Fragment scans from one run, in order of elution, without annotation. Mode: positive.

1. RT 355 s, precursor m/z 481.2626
strong (>30%): 481.2637
medium (5-30%): 479.1811 417.9641 320.9463 254.0957 245.9987 243.1357 213.1250 197.1267 173.0924 168.0839 140.0701 114.9498 110.0752

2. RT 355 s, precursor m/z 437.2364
strong (>30%): 437.2367
medium (5-30%): 418.0982 295.2029 295.0765 259.2058 253.1681 240.0829 230.1108 190.0342 172.0970 158.9617 137.0754 127.9421 91.0496

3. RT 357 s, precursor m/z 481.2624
strong (>30%): 481.2638
medium (5-30%): 378.3245 362.1237 355.1669 287.0227 280.0540 242.0615 219.1304 215.1380 205.0799 182.9898 172.0964 140.0714 120.0782

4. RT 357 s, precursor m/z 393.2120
strong (>30%): 393.2092
medium (5-30%): 368.1708 348.1071 311.0632 266.9058 244.2095 235.1102 225.0163 205.1454 184.1183 160.0137 129.0215 127.0803 126.9705

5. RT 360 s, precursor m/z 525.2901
strong (>30%): 525.2906
medium (5-30%): 520.9126 481.2338 397.3096 327.0942 296.2537 285.0564 247.1229 202.0088 183.0762 166.0902 137.9521 129.0668 128.9562

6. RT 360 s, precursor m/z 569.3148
strong (>30%): 569.3171
medium (5-30%): 518.7598 476.2147 396.1613 387.0706 357.9450 343.1702 330.9197 297.1432 289.1588 274.1874 220.9353 217.1257 140.0214

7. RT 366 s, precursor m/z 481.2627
strong (>30%): 481.2616
medium (5-30%): 363.0767 304.3641 289.1172 254.1036 245.0079 234.1262 227.1079 201.0881 198.9711 193.1568 172.0961 123.1159 82.9564

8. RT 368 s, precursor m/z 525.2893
strong (>30%): 525.2881
medium (5-30%): 490.1081 473.2339 430.1293 409.1718 407.1036 393.7665 346.0256 283.1311 260.0556 254.0946 234.0719 228.0529 153.1414

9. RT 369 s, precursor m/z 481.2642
strong (>30%): 481.2628
medium (5-30%): 319.2143 310.9473 298.8858 297.1255 276.9058 265.0609 257.1084 234.9303 233.9593 186.1224 173.1024 172.0992 167.9860

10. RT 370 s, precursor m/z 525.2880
strong (>30%): 525.2887
medium (5-30%): 523.4371 482.2320 389.0787 312.1227 271.0623 254.0957 223.0406 212.0903 191.0247 186.1060 172.1007 129.1095 116.0329

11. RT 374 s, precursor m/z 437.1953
strong (>30%): 437.1944
medium (5-30%): 407.2320 393.8336 380.3065 303.1167 298.9477 285.1129 274.0256 247.0193 211.1360 199.1426 183.0543 171.9875 130.1234

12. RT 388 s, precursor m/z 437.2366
strong (>30%): 437.2372
medium (5-30%): 427.1787 375.1992 344.2680 319.2074 319.1826 316.1286 261.0601 228.9004 209.0760 184.0023 173.0921 172.0945 153.0554

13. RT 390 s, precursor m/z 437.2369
strong (>30%): 437.2339
medium (5-30%): 423.4034 403.2429 390.3113 357.2192 300.3520 294.8004 247.0883 226.1031 212.9512 186.1143 183.0571 165.0108 93.1001

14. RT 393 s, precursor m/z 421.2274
strong (>30%): 375.3066 363.2097 356.0625 354.1595 330.1130 321.1389 267.1036 260.8543 188.1098 181.0961 179.0156 172.0969 149.0293 102.0556

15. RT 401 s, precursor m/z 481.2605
strong (>30%): 481.2622
medium (5-30%): 464.4420 442.0931 401.8109 348.1293 341.7903 309.2812 214.1042 184.8893 172.0932 163.9935 101.0940 87.0469 66.9422

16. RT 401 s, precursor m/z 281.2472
strong (>30%): 149.0235
medium (5-30%): 265.2535 219.1154 213.1306 186.1142 153.1265 151.0267 150.0280 141.1288 130.9045 123.1205 121.1010 121.0279 86.0537

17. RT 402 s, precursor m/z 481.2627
strong (>30%): 481.2632
medium (5-30%): 436.2023 381.3148 347.1022 343.2177 315.1919 240.0807 206.0087 205.0739 185.8917 173.1625 172.0967 158.0807 127.1137

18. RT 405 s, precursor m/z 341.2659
strong (>30%): 341.2652
medium (5-30%): 295.2547 251.1699 249.0887 238.0974 229.1168 221.1860 215.1816 204.0846 149.0948 140.0635 124.0730 117.0694 109.1002

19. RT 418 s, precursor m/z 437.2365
strong (>30%): 437.2366
medium (5-30%): 435.3482 418.1060 305.2354 305.1486 272.9701 268.1148 223.1711 195.1429 186.1112 151.1088 138.0989 136.0740 93.0750

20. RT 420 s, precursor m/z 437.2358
strong (>30%): 437.2366
medium (5-30%): 435.3119 399.3436 393.2180 389.3136 358.1094 338.0587 323.1612 287.1064 269.1149 227.2099 184.8884 142.0749 109.0285

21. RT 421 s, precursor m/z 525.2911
strong (>30%): 525.2892
medium (5-30%): 523.6146 523.4987 523.3428 421.8376 353.1241 341.2388 301.1478 284.8161 255.1073 184.8883 183.1483 173.1014 132.0784

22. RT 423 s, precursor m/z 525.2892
strong (>30%): 525.2896
medium (5-30%): 523.3513 522.0878 387.0976 346.8252 320.8683 318.8596 252.8775 249.1298 221.1065 214.1480 213.0991 184.8902 111.1143

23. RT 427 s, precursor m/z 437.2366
strong (>30%): 437.2347
medium (5-30%): 435.2209 376.2310 354.7917 298.2568 252.8761 249.1449 221.1532 208.1167 184.8891 175.1455 149.0274 117.9570 111.0344

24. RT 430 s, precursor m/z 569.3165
strong (>30%): 569.3168
medium (5-30%): 567.4536 566.6292 534.7581 509.2540 421.8255 390.3068 333.2809 315.1889 298.0616 284.8226 226.9525 190.1109 184.8898

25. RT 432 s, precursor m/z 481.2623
strong (>30%): 481.2619
medium (5-30%): 393.0128 378.3546 347.8096 341.1209 305.1483 250.1530 248.2388 224.0477 184.8872 180.1662 172.1017 157.1005 155.0857

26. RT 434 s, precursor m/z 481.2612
strong (>30%): 481.2624
medium (5-30%): 479.2393 424.2694 374.0515 343.2176 337.1087 244.8721 240.0793 196.1184 184.8892 172.0940 158.9589 98.1081 89.8620

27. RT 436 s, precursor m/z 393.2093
strong (>30%): 393.2093
medium (5-30%): 391.1891 336.1644 306.0797 258.0971 187.0941 186.1166 184.8891 172.0968 167.0317 167.0081 157.1223 150.0276 149.0256

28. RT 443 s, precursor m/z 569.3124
strong (>30%): 569.3172
medium (5-30%): 567.2478 525.2251 492.1955 447.3909 402.8228 366.7791 346.7996 294.8598 282.8179 226.9552 184.8880 122.8955 90.9792

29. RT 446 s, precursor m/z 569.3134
strong (>30%): 569.3140
medium (5-30%): 520.6882 486.7464 484.7661 398.7992 321.8900 298.8921 297.8140 258.7584 226.9515 197.0690 182.8953 172.0900 138.9058

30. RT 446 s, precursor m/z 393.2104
strong (>30%): 393.2093
medium (5-30%): 308.8925 279.0363 254.0983 227.1558 219.1917 218.8828 174.9909 153.0231 151.0340 149.0238 147.0000 135.0001 105.0736

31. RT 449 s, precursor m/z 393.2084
strong (>30%): 393.2114
medium (5-30%): 336.8755 314.8110 276.7885 203.9935 185.0063 173.0054 171.9977 158.9966 155.0120 153.0895 149.0220 146.0304 131.1524

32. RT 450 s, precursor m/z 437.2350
strong (>30%): 437.2384
medium (5-30%): 435.3846 388.7450 313.8032 308.1874 291.1150 261.8921 244.8027 223.8872 203.0152 173.0081 172.0994 171.0011 160.9809

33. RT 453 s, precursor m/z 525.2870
strong (>30%): 525.2881
medium (5-30%): 482.7812 478.0496 381.2989 338.8301 337.9343 303.0165 301.1336 289.1814 284.2202 279.0695 267.0967 226.0606 171.1176

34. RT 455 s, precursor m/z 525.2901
strong (>30%): 525.2878
medium (5-30%): 418.7604 398.2398 348.1805 301.1357 262.8773 247.1221 226.9522 213.0854 197.0244 186.1138 174.0817 167.1135 153.9442

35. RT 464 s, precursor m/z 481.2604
strong (>30%): 481.2613
medium (5-30%): 447.1723 407.9175 341.9549 319.0824 305.9789 280.9089 257.9310 255.1071 218.9769 172.0954 160.1014 112.9634 107.9663

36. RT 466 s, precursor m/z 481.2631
strong (>30%): 481.2624
medium (5-30%): 413.8290 410.8460 353.3893 350.1086 341.7751 327.8272 311.7574 263.1935 240.8689 227.1771 185.0985 155.1131 112.9614

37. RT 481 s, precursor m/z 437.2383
strong (>30%): 437.2369
medium (5-30%): 435.2249 389.9763 358.1731 339.1631 338.3070 329.1742 302.1175 285.8445 264.8712 258.8704 234.8384 172.8642 81.9132

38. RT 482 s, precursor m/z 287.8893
strong (>30%): 208.8820 202.8703 190.8721 172.8630
medium (5-30%): 226.8902 226.2135 220.8846 200.8690 183.8943 180.8849 174.9003 162.8761 156.8733 141.9589

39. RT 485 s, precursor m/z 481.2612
strong (>30%): 481.2621
medium (5-30%): 434.7872 428.8143 417.1357 315.0643 297.0538 296.8268 287.2039 280.8156 264.8683 246.8614 230.8812 216.8699 200.9845

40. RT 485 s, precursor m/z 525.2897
strong (>30%): 525.2870
medium (5-30%): 489.9619 463.3566 419.3054 415.2773 405.2439 368.7460 315.0648 313.8452 312.1622 289.6954 248.8983 129.0708 68.9673

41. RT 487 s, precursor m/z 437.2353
strong (>30%): 437.2354
medium (5-30%): 379.0816 336.8030 335.7488 328.9036 293.3506 266.8725 257.8287 218.8709 209.0639 166.0640 163.0144 137.0891 113.0711

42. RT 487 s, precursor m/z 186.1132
strong (>30%): 126.9671 118.9680 116.9712 100.9580 98.9616
medium (5-30%): 161.9679 142.9594 128.9633 127.9751 117.9775 104.9272 99.9675 97.9670 97.9310

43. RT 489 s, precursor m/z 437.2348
strong (>30%): 437.2332
medium (5-30%): 351.8316 349.4085 338.2845 324.1533 309.1728 269.9496 204.8892 196.9068 175.9036 167.0078 146.0949 144.8721 54.9188

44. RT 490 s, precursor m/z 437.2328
strong (>30%): 437.2355
medium (5-30%): 400.7972 395.3558 395.1779 391.9836 370.8298 297.8062 240.0907 174.8951 164.1071 132.0847 130.0638 129.1066 110.0715

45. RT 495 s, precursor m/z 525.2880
strong (>30%): 525.2872
medium (5-30%): 441.1246 430.7049 406.4364 381.1582 380.8982 232.9280 230.8840 227.1433 214.9162 177.1104 172.9056 172.0970 120.0798

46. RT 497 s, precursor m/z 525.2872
strong (>30%): 525.2874 129.1021
medium (5-30%): 480.9300 433.5272 403.4364 403.1490 374.4239 370.2239 301.0630 266.1354 232.9325 214.9168 158.9278 116.0667

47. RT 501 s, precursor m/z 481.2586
strong (>30%): 481.2575
medium (5-30%): 443.3445 248.8959 241.0833 227.9433 220.9067 214.9167 214.1113 202.8930 160.0955 159.0893 156.0779 140.9154 110.0707

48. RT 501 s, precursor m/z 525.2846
strong (>30%): 525.2841
medium (5-30%): 459.1271 398.1854 382.7072 382.3184 363.6811 355.1917 314.7176 243.9188 226.0116 214.9167 187.0550 172.0987 129.1009

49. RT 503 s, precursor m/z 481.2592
strong (>30%): 481.2638
medium (5-30%): 400.1997 380.1798 248.8990 246.8645 239.1243 232.9257 230.8907 214.9165 174.8976 173.1263 172.0949 129.1010 110.0716

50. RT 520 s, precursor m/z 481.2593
strong (>30%): 481.2579 129.1020
medium (5-30%): 450.6526 410.9761 363.1836 349.3329 315.0577 294.1793 282.2682 227.1126 195.0794 158.0826 139.0550 101.0712

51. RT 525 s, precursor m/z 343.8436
strong (>30%): 313.1824 139.0878 129.1020 110.0704
medium (5-30%): 334.6750 277.9016 232.1682 222.1206 212.1244 177.1008 151.0876 140.0372 130.0853 120.0783

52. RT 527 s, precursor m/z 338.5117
strong (>30%): 266.1572 253.0641 244.1653 231.1198 227.0118 147.1141 130.0857 129.1032 110.0711
medium (5-30%): 248.1499 245.0253 217.1343 208.9983 167.0802

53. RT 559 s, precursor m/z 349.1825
strong (>30%): 349.1817 285.0882
medium (5-30%): 291.9729 281.0616 277.1463 267.0762 237.8818 226.1184 207.0022 195.0677 177.0179 167.1234 159.0890 100.0749

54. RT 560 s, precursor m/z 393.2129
strong (>30%): 393.2097
medium (5-30%): 391.2131 369.1692 347.1882 329.1759 325.2112 311.1649 311.0697 309.1480 301.0833 285.0854 208.8805 167.1157 129.1016

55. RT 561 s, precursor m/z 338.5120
strong (>30%): 271.0752 244.1658 227.0111 130.0852 129.1025 110.0712
medium (5-30%): 313.1857 272.0768 253.0631 249.0951 245.0211 209.0904 147.1139 111.0782

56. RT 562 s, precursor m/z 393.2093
strong (>30%): 393.2087 347.1861
medium (5-30%): 329.1742 329.0790 311.1613 309.1499 307.1323 285.0898 283.0549 267.0802 226.0335 211.0170 194.0194 152.1512

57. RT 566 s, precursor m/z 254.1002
strong (>30%): 173.1001 172.0972
medium (5-30%): 244.1684 202.8735 195.0815 188.0414 181.0290 175.1033 168.0681 165.1023 158.9264 129.0324 120.0539 102.0454

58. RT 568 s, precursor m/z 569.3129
strong (>30%): 569.3144
medium (5-30%): 425.9368 400.7935 400.7458 383.1284 353.1638 348.8624 348.8030 217.1154 172.0937 145.0588 144.0836 129.1012 120.0798

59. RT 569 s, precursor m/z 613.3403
strong (>30%): 613.3390
medium (5-30%): 590.4120 499.7643 480.7905 465.9522 444.1623 442.7349 441.9531 378.2463 373.9010 301.1536 244.1462 197.1327 171.0739

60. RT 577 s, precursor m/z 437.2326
strong (>30%): 437.2351
medium (5-30%): 356.3351 355.9337 334.9692 267.0897 240.1328 208.0990 178.9299 155.1696 136.0748 129.1012 121.0742 120.0842 110.0727

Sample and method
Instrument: maXis
Run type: blank
Data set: Cave Bacteria Metabolic Profiling
Repository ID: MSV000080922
